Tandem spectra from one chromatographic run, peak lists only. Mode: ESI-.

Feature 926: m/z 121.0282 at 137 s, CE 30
strong (>30%): 121.028
medium (5-30%): 70.931
weak (<5%): 66.621 77.389

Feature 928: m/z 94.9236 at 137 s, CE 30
strong (>30%): 71.648 94.923
medium (5-30%): 62.520 83.171

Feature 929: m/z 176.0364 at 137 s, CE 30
strong (>30%): 78.957 101.004 146.026 158.925
medium (5-30%): 100.008 133.031 145.028 146.960 176.034
weak (<5%): 72.992 75.007 105.050 113.001 117.035 118.965 131.015 132.034 147.963 174.009

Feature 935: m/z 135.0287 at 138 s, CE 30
strong (>30%): 51.831 54.483 70.815 71.289 73.444 75.007 124.787 135.030

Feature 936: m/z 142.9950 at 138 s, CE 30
strong (>30%): 75.007 93.028 93.872 112.901

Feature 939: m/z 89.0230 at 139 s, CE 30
strong (>30%): 89.023
weak (<5%): 70.250 71.012

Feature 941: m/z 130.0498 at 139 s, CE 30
strong (>30%): 88.039
medium (5-30%): 87.044
weak (<5%): 89.028

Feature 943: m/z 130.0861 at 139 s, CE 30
strong (>30%): 88.039 130.086
weak (<5%): 75.131 76.553 78.039 80.172

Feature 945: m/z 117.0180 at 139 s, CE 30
strong (>30%): 69.733 73.028
medium (5-30%): 51.391 58.655 72.008 79.124 80.233 92.525

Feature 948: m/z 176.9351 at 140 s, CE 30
strong (>30%): 78.957 101.004 158.925 176.935
medium (5-30%): 100.008 133.030 146.026 175.004
weak (<5%): 72.992 92.995 102.007 113.001 115.019 122.037 131.015 132.034 141.867 147.029 174.009

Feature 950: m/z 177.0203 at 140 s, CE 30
strong (>30%): 78.957 101.004 158.925
medium (5-30%): 100.008 133.029 146.026 175.004
weak (<5%): 72.992 92.995 113.001 116.999 119.015 131.014 132.034 141.867 147.029

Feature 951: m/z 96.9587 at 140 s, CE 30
strong (>30%): 78.957 96.958
weak (<5%): 79.956

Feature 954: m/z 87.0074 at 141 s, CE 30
strong (>30%): 87.007
medium (5-30%): 72.627 82.492

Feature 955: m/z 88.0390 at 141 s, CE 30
strong (>30%): 71.012 88.039
medium (5-30%): 60.992

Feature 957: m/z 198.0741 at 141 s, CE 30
strong (>30%): 130.086 162.838
medium (5-30%): 78.957 88.039 131.089 160.840
weak (<5%): 59.934 72.938 97.986 170.941 189.083 198.075

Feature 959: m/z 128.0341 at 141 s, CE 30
strong (>30%): 69.706 128.035
medium (5-30%): 55.223 62.260

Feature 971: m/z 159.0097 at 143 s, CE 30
strong (>30%): 159.010
medium (5-30%): 100.008 101.004
weak (<5%): 59.012 69.033 70.082 75.007 78.957 97.064 102.987 130.982

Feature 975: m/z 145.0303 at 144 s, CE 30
strong (>30%): 145.030
medium (5-30%): 87.024 101.004
weak (<5%): 137.841

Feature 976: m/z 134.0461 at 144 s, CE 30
strong (>30%): 134.047
medium (5-30%): 75.007 78.985 87.007 107.035
weak (<5%): 59.930

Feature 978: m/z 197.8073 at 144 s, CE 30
strong (>30%): 162.838 197.808
medium (5-30%): 130.086 160.840
weak (<5%): 78.957 80.964 88.039 103.919 142.946 152.903 154.946 161.841 163.840

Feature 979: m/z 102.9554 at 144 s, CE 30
strong (>30%): 59.013
medium (5-30%): 50.861 54.176 54.669 70.807 75.190

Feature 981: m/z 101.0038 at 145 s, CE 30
strong (>30%): 101.004
medium (5-30%): 70.850 93.157 97.716

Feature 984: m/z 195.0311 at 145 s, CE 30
strong (>30%): 160.840
medium (5-30%): 130.991
weak (<5%): 61.009 75.007 78.957 89.003 92.928 96.968 116.998 118.898 128.034 158.845 193.015 195.030

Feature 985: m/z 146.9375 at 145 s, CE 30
strong (>30%): 97.204 102.947

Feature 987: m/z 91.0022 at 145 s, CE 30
strong (>30%): 64.941 71.974 72.991

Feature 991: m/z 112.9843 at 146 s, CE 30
strong (>30%): 68.994
weak (<5%): 54.350 54.910 57.716 62.820 98.663 99.664 112.985

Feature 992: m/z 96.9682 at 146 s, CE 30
strong (>30%): 78.957
weak (<5%): 79.956

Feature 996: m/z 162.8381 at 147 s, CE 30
strong (>30%): 162.838
medium (5-30%): 87.005 118.992
weak (<5%): 58.993 72.936 86.009 103.020 117.998 125.872 139.916 142.991 157.862

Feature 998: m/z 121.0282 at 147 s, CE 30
strong (>30%): 121.028
medium (5-30%): 70.354
weak (<5%): 51.377 61.955 62.595 69.831 76.611 94.748 103.701

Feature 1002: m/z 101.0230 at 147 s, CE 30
strong (>30%): 57.033 72.935

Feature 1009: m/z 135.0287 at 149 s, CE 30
strong (>30%): 91.880 135.030

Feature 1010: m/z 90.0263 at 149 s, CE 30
strong (>30%): 71.012 90.026
medium (5-30%): 72.992

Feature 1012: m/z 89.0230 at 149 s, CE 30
strong (>30%): 89.023
weak (<5%): 60.992 64.995 71.012 87.007

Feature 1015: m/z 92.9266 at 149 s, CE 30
strong (>30%): 72.937 92.927
medium (5-30%): 58.035

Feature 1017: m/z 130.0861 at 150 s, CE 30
strong (>30%): 130.086
weak (<5%): 85.100 87.044 93.875 127.855

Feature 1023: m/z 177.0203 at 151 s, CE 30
strong (>30%): 78.957 101.004 158.925
medium (5-30%): 100.008 131.015 133.031 146.026 175.004
weak (<5%): 52.981 57.997 72.939 75.007 92.995 102.008 113.001 115.019 116.999 117.118 119.014 130.086 132.034 134.025 141.867 147.029 157.114 174.007

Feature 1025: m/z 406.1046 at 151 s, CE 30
strong (>30%): 87.924 103.919
medium (5-30%): 76.969 104.927 107.950 118.152 123.945 141.018 147.074 151.941 210.087 217.003

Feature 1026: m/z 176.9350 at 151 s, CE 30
strong (>30%): 78.957 101.004 146.026 158.925 176.935
medium (5-30%): 100.008 131.014 133.029 175.004
weak (<5%): 50.030 72.992 75.007 92.995 102.008 113.000 116.015 119.015 123.866 130.086 132.034 134.026 141.867 147.010 174.009

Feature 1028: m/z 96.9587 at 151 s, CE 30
strong (>30%): 78.957 96.958
weak (<5%): 79.956

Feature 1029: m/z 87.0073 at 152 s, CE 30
strong (>30%): 71.543 87.008
medium (5-30%): 56.421 56.697 57.881 64.090 64.833 69.502 72.542

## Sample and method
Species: Homo sapiens
Instrument: Agilent 6545 QTOF
Material: breast cancer cells
Genotype: KDM2B knockdown (shKDM2B)
Extract: 80% methanol
Strain: MDA-MB-231
Run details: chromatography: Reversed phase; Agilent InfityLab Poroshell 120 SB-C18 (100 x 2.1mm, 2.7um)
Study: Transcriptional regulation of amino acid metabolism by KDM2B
